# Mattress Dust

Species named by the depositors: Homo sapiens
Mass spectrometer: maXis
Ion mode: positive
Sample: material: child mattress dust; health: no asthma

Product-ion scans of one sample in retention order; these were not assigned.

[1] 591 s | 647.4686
647.3406:21 647.4692:100 647.5900:2

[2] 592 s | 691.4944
691.3668:17 691.4945:100

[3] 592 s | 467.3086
144.0782:3 177.1116:4 333.1876:4 457.3042:3 464.7991:4 467.3074:100

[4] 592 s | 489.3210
144.0766:5 377.2120:5 481.2574:5 487.3591:9 489.3222:100

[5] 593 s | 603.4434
483.3697:1 603.4445:100

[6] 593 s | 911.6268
177.1103:2 911.6274:100

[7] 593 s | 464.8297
144.0760:100 177.1109:91 377.2164:66 438.2445:70

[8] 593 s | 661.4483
579.3327:3 661.4496:100

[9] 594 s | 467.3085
144.0759:5 437.2361:4 467.3078:100

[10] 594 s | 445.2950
443.3316:9 445.2962:100

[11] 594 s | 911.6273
911.4959:7 911.6277:100

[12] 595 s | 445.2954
133.0881:10 442.7831:8 445.2939:100

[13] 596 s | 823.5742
738.4688:1 823.5745:100

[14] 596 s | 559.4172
559.4171:100

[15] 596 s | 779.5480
184.0735:10 779.5474:100

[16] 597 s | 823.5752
823.4451:4 823.5756:100

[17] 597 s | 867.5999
867.4721:17 867.6008:100

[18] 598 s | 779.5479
133.0835:1 184.0720:2 779.5485:100

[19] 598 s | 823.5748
819.6122:1 823.5751:100

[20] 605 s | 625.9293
117.0878:18 133.0860:100 134.0893:17 144.0763:29 166.0916:12 177.1116:57 211.2441:19 221.1371:23 283.2627:56 284.2645:21 377.2170:17 421.2515:16

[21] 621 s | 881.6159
881.6174:100

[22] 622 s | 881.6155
881.6165:100

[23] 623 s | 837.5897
133.0863:2 837.5913:100

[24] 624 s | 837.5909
837.5904:100

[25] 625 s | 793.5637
793.5649:100

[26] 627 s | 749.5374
184.0718:2 749.5375:100

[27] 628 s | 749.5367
747.5139:3 749.5367:100

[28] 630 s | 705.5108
184.0745:2 656.4019:1 703.4825:1 705.5097:100

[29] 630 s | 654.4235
131.0695:22 133.0851:57 144.0767:93 146.0930:29 166.0901:78 175.0948:21 177.1129:100 188.1019:63 210.1139:30 232.1309:20 333.1921:29 377.2152:36 419.2278:20 421.2412:50

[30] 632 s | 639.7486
133.0864:100 144.0777:48 146.0936:19 166.0886:94 177.1116:83 188.1042:48 232.1278:26 265.1648:20 333.1874:30 377.2154:41 419.2250:20 421.2412:34 513.3814:22 626.3492:16

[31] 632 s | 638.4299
133.0859:72 144.0765:100 166.0895:46 177.1114:67 232.1284:27 377.2136:51 523.2735:25

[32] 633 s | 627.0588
133.0858:8 144.0772:10 166.0893:5 177.1123:11 188.1027:6 210.1147:4 221.1369:5 232.1259:4 333.1865:5 377.2148:6 419.2245:4 421.2363:5 483.3694:3 627.0590:100

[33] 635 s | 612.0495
133.0863:13 144.0767:8 166.0888:5 177.1109:12 188.1023:6 210.1140:4 221.1376:4 232.1287:4 265.1623:3 333.1891:5 377.2138:8 421.2367:7 595.4791:3 612.0496:100

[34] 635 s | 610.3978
133.0850:85 144.0760:100 166.0893:65 177.1118:92 188.1037:42 210.1152:23 221.1368:25 232.1291:22 333.1901:38 377.2116:46 421.2386:41 569.3096:22 595.4702:23 604.3287:21

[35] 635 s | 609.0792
102.0662:18 133.0855:100 144.0771:75 166.0888:36 177.1121:78 188.1035:38 221.1370:27 326.3055:19 333.1883:40 377.2148:39 419.2211:25 421.2395:20 455.3333:19 485.3364:15

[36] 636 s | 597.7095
133.0864:13 144.0760:8 166.0890:7 177.1113:11 188.1051:7 210.1160:6 221.1389:7 333.1875:7 375.2040:4 377.2178:11 419.2269:5 421.2401:9 463.2480:4 597.7082:100

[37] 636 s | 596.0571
133.0869:84 144.0756:100 166.0899:69 177.1134:80 188.1025:37 210.1156:38 221.1382:45 232.1280:36 333.1862:41 377.2125:55 419.2268:25 421.2403:37 569.3105:31 582.8260:22

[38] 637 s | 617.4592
597.3717:12 597.7099:13 598.0455:5 615.4200:12 617.4592:100

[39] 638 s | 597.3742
102.0672:5 133.0843:14 144.0750:12 166.0900:6 177.1094:14 188.1060:7 333.1892:9 375.1989:6 377.2159:10 569.3062:5 597.3737:100

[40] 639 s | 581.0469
102.0681:39 133.0862:77 144.0770:94 166.0892:96 175.0978:43 177.1118:100 199.0965:36 210.1185:50 254.1414:37 333.1899:78 375.1926:28 377.2142:70 421.2429:43 569.3121:33

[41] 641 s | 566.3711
133.0849:68 144.0764:64 166.0879:60 177.1115:100 188.1010:72 210.1170:24 289.1601:21 331.1701:28 333.1864:39 377.2150:52 419.2242:21 421.2389:30 463.2462:36

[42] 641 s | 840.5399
133.0851:5 144.0772:8 166.0877:5 177.1151:3 188.1030:5 199.0930:3 377.2158:4 421.2379:3 840.5408:100

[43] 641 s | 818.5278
133.0853:6 144.0761:5 166.0889:5 177.1124:5 188.1039:2 210.1139:3 221.1371:3 289.1673:2 333.1882:2 377.2131:2 421.2404:2 816.0579:3 816.5491:2 818.5294:100

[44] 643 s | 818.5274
133.0857:5 144.0750:6 157.0845:2 166.0878:7 177.1117:6 188.1031:3 210.1142:2 221.1356:4 232.1265:2 331.1732:2 377.2127:4 421.2384:4 816.5486:2 818.5258:100

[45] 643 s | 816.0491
124.0804:18 133.0853:100 144.0772:33 166.0893:24 177.1126:50 188.1025:41 221.1362:32 333.1849:20 375.2023:16 421.2371:20 816.0478:24

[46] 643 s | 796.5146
133.0853:4 144.0767:5 166.0890:5 177.1123:4 188.1004:2 210.1145:1 221.1371:1 333.1864:1 377.2127:2 419.2261:1 421.2427:2 794.0368:2 794.5454:1 796.5143:100

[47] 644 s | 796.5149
133.0860:4 144.0763:5 166.0900:4 177.1118:4 188.1021:2 210.1154:2 221.1387:2 232.1299:2 333.1915:1 377.2137:4 421.2385:2 794.0303:1 794.5444:1 796.5158:100

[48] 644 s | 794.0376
133.0861:100 144.0770:73 166.0892:47 175.0944:15 177.1119:85 188.1025:36 210.1152:16 221.1395:29 333.1871:22 377.2139:32 419.2259:19 421.2392:26 525.2867:15 794.0417:31

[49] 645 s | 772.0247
133.0848:100 144.0755:86 166.0893:51 177.1120:91 178.1145:18 188.1012:42 210.1146:17 221.1363:38 232.1294:21 333.1881:22 377.2141:36 419.2217:18 421.2413:28 772.0242:24

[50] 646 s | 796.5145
133.0882:5 144.0770:6 166.0875:8 177.1110:6 421.2363:4 752.4850:4 752.9921:3 796.5159:100

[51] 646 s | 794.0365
133.0856:100 144.0755:61 177.1129:99 188.1023:41 232.1294:43 752.4849:96 753.4814:49

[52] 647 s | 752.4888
133.0856:4 144.0772:3 166.0890:3 177.1114:4 184.0762:1 188.1033:1 210.1138:1 333.1896:1 377.2141:2 421.2391:1 657.3693:1 745.4191:1 750.5145:1 752.4888:100

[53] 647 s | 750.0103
133.0856:92 144.0764:77 166.0885:50 177.1114:100 188.1020:36 210.1158:34 221.1379:28 232.1282:24 254.1404:21 333.1868:32 377.2166:34 421.2397:33 463.2497:20 750.0068:25

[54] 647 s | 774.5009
133.0853:9 144.0760:4 166.0882:4 177.1105:4 184.0712:2 188.0994:2 210.1191:3 232.1289:2 336.2578:2 377.2105:2 421.2413:2 463.2484:3 772.5219:3 774.5013:100

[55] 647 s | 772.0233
133.0867:100 144.0758:68 166.0891:45 177.1125:99 184.0716:44 188.1015:40 210.1154:32 232.1275:20 333.1889:24 377.2177:23 769.6185:30 772.0178:22

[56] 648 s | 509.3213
133.0833:44 177.1079:54 509.3235:100

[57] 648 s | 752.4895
133.0852:4 144.0760:4 166.0891:3 177.1125:3 188.1035:2 221.1362:1 232.1298:1 333.1890:1 377.2147:2 419.2262:1 421.2367:2 429.2825:1 745.4161:1 752.4893:100

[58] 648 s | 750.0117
117.0898:29 133.0856:73 144.0765:100 166.0895:62 177.1120:68 188.1032:29 210.1134:28 221.1381:33 232.1257:22 333.1851:29 336.2568:15 377.2137:39 421.2393:32 469.3520:14

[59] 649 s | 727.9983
133.0852:100 144.0765:83 166.0893:69 177.1118:89 178.1138:27 188.1035:63 210.1161:26 221.1396:48 232.1296:34 333.1885:29 377.2140:48 421.2413:31 701.3987:16 728.0058:17

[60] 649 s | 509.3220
509.3243:100 509.6581:81
